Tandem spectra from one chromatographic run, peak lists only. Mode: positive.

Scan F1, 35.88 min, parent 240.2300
85.0072	3
97.1011	4
113.0092	5
124.0726	3
126.1094	4
130.1190	3
133.1711	9
136.1057	5
140.1464	11
142.0601	6
153.1374	13
161.1847	3
165.1579	3
166.1116	6
169.1837	12
170.2015	4
180.1489	100
181.1732	44
182.2299	17
196.0994	7
198.2081	18
205.2422	6
207.2282	11
212.2642	15
213.1877	6
222.1811	88
223.1182	56
224.0867	7

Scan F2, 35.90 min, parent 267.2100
83.0571	2
99.0657	2
109.0650	3
113.1158	4
121.0587	2
123.1561	8
133.1472	4
169.1273	18
181.0575	3
185.1458	2
191.2059	5
193.1992	100
203.2224	5
207.2578	19
208.2004	4
209.1893	6
211.1998	29
221.2288	12
223.1377	4
225.1102	5
231.2650	4
238.1030	3
249.2044	63
250.2077	18

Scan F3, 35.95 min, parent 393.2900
113.1098	48
133.1029	7
149.0641	72
150.0089	57
151.0908	56
155.1391	8
167.0606	8
168.1115	9
195.1329	4
209.1124	7
249.2171	4
263.3065	16
275.3121	5
279.3079	24
280.2444	84
281.2426	100
307.3601	4
333.3167	24
334.2820	8
335.2620	12
336.2971	4
337.3394	4
350.2223	8
357.3612	6
361.2026	7
365.3370	7
375.3885	97
376.3642	29

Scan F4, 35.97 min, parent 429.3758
163.0453	3
171.1353	3
208.9595	6
235.2920	3
239.2097	3
247.2886	4
261.2790	2
271.2473	7
283.3516	2
288.3244	3
289.3515	5
297.2119	3
317.3718	3
319.0181	54
320.1375	7
341.0876	66
342.1533	20
343.2936	5
345.0106	3
369.3853	12
370.3684	3
371.2668	6
373.4493	3
385.6550	4
387.4104	5
393.4181	30
411.4705	100
412.4439	17

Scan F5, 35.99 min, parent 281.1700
149.0975	7
150.1675	6
151.1635	12
181.1713	3
205.1257	19
206.1565	38
207.1306	100
208.0825	2
211.2641	2
221.2699	8
239.2218	2
240.1097	3
245.3106	9
263.2719	52
264.2746	5

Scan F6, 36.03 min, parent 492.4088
151.1414	10
239.2438	16
240.2779	13
252.0205	5
270.2669	7
373.1201	15
385.3335	9
386.3826	13
404.3725	14
407.0429	18
408.1811	13
419.2654	7
431.3455	12
432.2621	22
433.2420	20
434.3161	28
435.2332	9
447.3366	78
448.2188	15
449.1657	7
456.3456	14
457.5400	7
458.2589	7
464.2639	5
474.5342	64
475.3273	100
476.4780	7
484.2216	35

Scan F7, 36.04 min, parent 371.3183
101.0599	46
109.1007	14
111.0442	72
128.9533	37
129.0545	100
133.0857	96
147.0685	16
162.8653	12
209.0800	21
268.2640	46
275.1385	14
285.0076	44
353.3201	16
355.0678	20
371.3231	58

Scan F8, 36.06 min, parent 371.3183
89.0983	4
129.0108	29
133.0451	13
147.0843	23
171.2015	2
177.1182	10
195.1278	2
221.2667	3
223.2302	3
231.1671	3
239.0757	3
240.2650	2
241.2292	33
259.1920	100
267.2897	3
268.3290	14
283.2397	6
289.0808	2
296.1111	3
311.2681	4
313.2389	3
327.2950	6
353.3397	30
354.2394	8
355.1142	48

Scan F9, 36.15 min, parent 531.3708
311.2935	9
333.2508	8
341.3674	14
361.2901	8
371.3731	12
386.4345	9
403.2766	8
414.9630	14
443.7114	12
446.0746	13
447.3063	14
449.1137	10
457.2573	12
459.3668	8
460.6695	13
468.1689	11
469.1969	13
470.1442	12
471.2733	58
473.3017	29
486.2762	19
487.2534	22
488.1521	9
495.4593	10
496.4837	17
504.4107	11
513.5162	100
514.2795	19

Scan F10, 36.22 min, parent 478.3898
113.8517	3
167.9935	18
169.0173	3
220.9944	4
263.9003	9
268.8105	4
280.3512	5
281.9125	5
304.9033	16
319.8210	3
322.9141	30
358.8401	4
360.8393	35
419.8518	100

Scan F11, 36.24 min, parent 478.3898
250.2787	5
307.2567	6
309.1745	7
343.1168	9
347.2909	6
358.3158	10
381.2391	14
389.4169	7
390.1895	6
391.4306	18
393.1548	9
403.4591	6
404.2621	9
405.3711	8
415.3672	12
417.3927	11
418.3882	19
419.2557	12
420.1264	19
421.2583	15
433.3478	26
435.1988	13
436.1814	10
437.1984	6
441.1921	6
443.3006	6
460.3918	91
461.3410	100

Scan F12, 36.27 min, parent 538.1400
149.0447	19
150.0435	3
151.0419	4
167.0560	4
221.0840	3
223.0658	3
281.0511	17
282.0507	7
283.0482	20
299.0612	22
300.0622	10
301.0590	27
304.9039	14
322.9143	24
346.9727	6
360.8385	9
361.0276	5
415.0381	3
416.0369	5
417.0344	30
419.8517	55
420.8532	7
435.8459	7
436.8537	10
453.8566	13
478.8651	100
479.8669	13
505.1061	5

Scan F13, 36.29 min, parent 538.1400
281.0976	6
282.1822	3
283.1870	8
420.0065	5
477.9008	6
478.8948	11
502.5645	2
504.0275	2
505.1976	28
519.7134	4
521.1392	100

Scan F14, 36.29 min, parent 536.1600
147.0660	4
149.0448	63
167.0553	13
193.0490	3
221.0840	12
223.0633	12
225.0425	6
239.0947	6
281.0510	78
299.0616	100
320.9211	2
326.9653	7
341.0174	11
344.9762	25
355.0688	2
359.0278	17
415.0364	40
417.8581	8
476.8711	6

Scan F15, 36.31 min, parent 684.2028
149.0448	30
167.0550	9
209.0132	2
221.0838	41
223.0635	5
225.0426	31
239.0946	19
266.9956	2
281.0508	11
285.0093	21
295.1025	4
299.0612	16
324.9842	3
341.0177	57
355.0697	55
359.0280	100
400.9847	10
415.0352	3
418.9955	8
429.0879	29
475.0018	6

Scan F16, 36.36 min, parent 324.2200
323.2250	2
323.2684	1
323.3076	1
324.0203	1
324.1282	1
324.1853	2
324.2127	1
324.2455	2
324.2745	1
324.3264	100

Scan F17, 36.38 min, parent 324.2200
194.1793	2
225.1700	2
264.2114	16
265.2292	5
279.2166	100
280.0857	2
281.0999	4
306.2862	37
307.3385	17

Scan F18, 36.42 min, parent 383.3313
111.1031	6
123.0527	4
135.1241	4
149.1171	4
151.1493	7
163.1512	13
183.1074	5
185.2111	4
193.1401	5
197.2462	4
247.2079	42
248.2807	7
251.1433	4
253.2154	7
257.1650	4
271.2182	6
281.1946	4
305.3483	5
309.2614	4
323.2793	58
324.2832	10
325.3082	15
327.0880	8
339.1399	4
341.1827	6
347.2609	12
365.3171	100
366.2424	29

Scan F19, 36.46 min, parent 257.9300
83.1004	3
90.0271	10
100.1173	4
103.1417	2
109.1463	4
126.0231	4
178.1545	2
182.1334	7
184.0852	3
185.1863	3
185.9132	2
199.1657	5
212.2177	7
213.0844	11
215.2731	5
223.2388	10
230.2838	6
239.2551	15
240.2889	56
241.2381	100
241.9742	5

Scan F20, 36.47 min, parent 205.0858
149.1081	100
205.0854	85

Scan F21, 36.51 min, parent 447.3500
99.1036	14
141.0552	76
149.0363	8
286.1609	3
287.9415	3
289.1139	100
303.0948	2
305.3003	2
307.1568	34
316.7086	3
359.2737	2
363.1155	3
370.2708	5
387.2521	7
390.1357	2
402.9496	4
429.3680	20
430.3602	14
431.1342	23
439.1208	4

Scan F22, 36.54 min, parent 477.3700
164.8977	4
193.2059	5
271.1836	3
303.2483	3
329.3403	5
357.3020	7
359.2441	6
365.6825	4
380.4304	3
391.6819	6
392.3703	3
399.0083	4
403.2878	9
417.2151	16
418.2773	10
419.2973	11
420.2028	5
421.2651	10
431.9865	7
433.2627	6
435.5154	3
442.3882	9
443.2288	4
446.0155	4
459.4390	69
460.3945	100
461.2641	6
469.1603	6

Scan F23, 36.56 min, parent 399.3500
98.9840	6
101.0598	23
101.0964	9
109.1012	4
111.0443	54
113.0937	3
125.0007	4
126.1637	3
128.9536	4
129.0546	54
141.9121	3
142.8606	3
143.0106	11
173.0956	5
195.1010	3
199.0729	100
210.8140	3
255.1962	6
296.2961	7
299.1620	38
353.3203	5
372.9781	3
381.3160	23
386.7511	3
389.1125	3

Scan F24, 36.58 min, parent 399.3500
111.0771	3
129.0550	14
147.0830	2
199.1448	11
211.2681	4
245.1817	2
255.1641	58
255.9529	2
269.2162	3
273.2304	15
299.1651	97
300.1201	3
301.1761	2
311.3255	5
322.9028	2
325.2803	2
339.0355	11
340.1521	2
341.2237	4
353.3142	4
355.1176	4
357.1074	3
358.2627	2
363.2866	6
371.3095	2
381.3189	100
382.2253	9
383.3452	2

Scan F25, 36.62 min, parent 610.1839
149.0448	16
167.0552	4
221.0840	28
225.0435	2
239.0947	13
266.9989	5
281.0510	15
283.2628	4
285.0096	27
299.0617	18
344.9763	5
355.0698	100
400.9843	11
415.0368	10
418.9947	7
489.0560	2

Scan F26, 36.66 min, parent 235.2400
118.1227	100
128.9537	2
132.1384	5

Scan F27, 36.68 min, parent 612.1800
149.0448	24
151.0414	4
167.0555	5
221.0839	28
222.0857	7
223.0811	12
239.0943	15
240.0935	4
241.0905	5
266.9990	4
281.0506	11
282.0514	5
283.0479	11
283.2647	4
285.0096	23
286.0099	10
287.0061	20
299.0619	16
300.0604	6
301.0593	11
346.9746	5
355.0696	64
356.0708	35
357.0677	100
402.9824	14
415.0356	4
417.0342	11
420.9929	8

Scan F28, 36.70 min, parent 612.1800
221.2689	6
281.2263	6
283.2126	4
355.1493	62
356.1872	44
357.1533	100
358.1956	3
371.0811	4
372.2495	3
373.1644	7
527.2059	4
552.4294	4
553.2770	3
554.6025	3
558.6871	3
577.4972	4
579.3362	6
594.3563	12
595.3733	12
601.0832	2

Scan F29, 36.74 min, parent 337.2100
123.1007	4
133.0856	4
149.1798	5
151.1962	7
165.1748	5
165.8712	3
175.0943	5
178.2319	4
189.2379	4
193.1370	4
195.2018	5
213.1823	3
219.1738	7
222.1104	4
223.2236	3
237.1379	6
249.1902	11
277.2260	36
279.2301	8
280.2198	5
283.2421	4
291.1844	4
293.2078	6
295.3264	14
297.0380	4
301.2911	10
319.2483	100
320.2210	20

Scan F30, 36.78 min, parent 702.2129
223.1615	24
297.1519	12
355.0810	19
371.1571	39
429.0670	35
445.2004	75
503.4345	16
519.2922	10
569.6143	8
572.4319	8
582.4658	9
598.9756	8
600.2657	8
603.5792	12
604.5961	10
617.4415	9
625.6486	9
638.9454	14
642.4290	26
644.4349	17
651.1649	10
657.7667	10
660.4600	8
667.2114	100
683.6210	28
684.5518	63
685.5909	83
686.3949	9

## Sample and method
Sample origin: Mus musculus; MERS coronavirus
Mass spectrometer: LTQ Orbitrap Velos
Material: lung
Strain: C57BL/6J-hDPP4
Time: day 7
Dose: 5x10^4 pfu
Method: lipidomics LC-MS/MS positive mode, LTQ Orbitrap Velos, HSS T3
Treatment: icMERS-CoV MA1 infection, 5x10^4 pfu
Data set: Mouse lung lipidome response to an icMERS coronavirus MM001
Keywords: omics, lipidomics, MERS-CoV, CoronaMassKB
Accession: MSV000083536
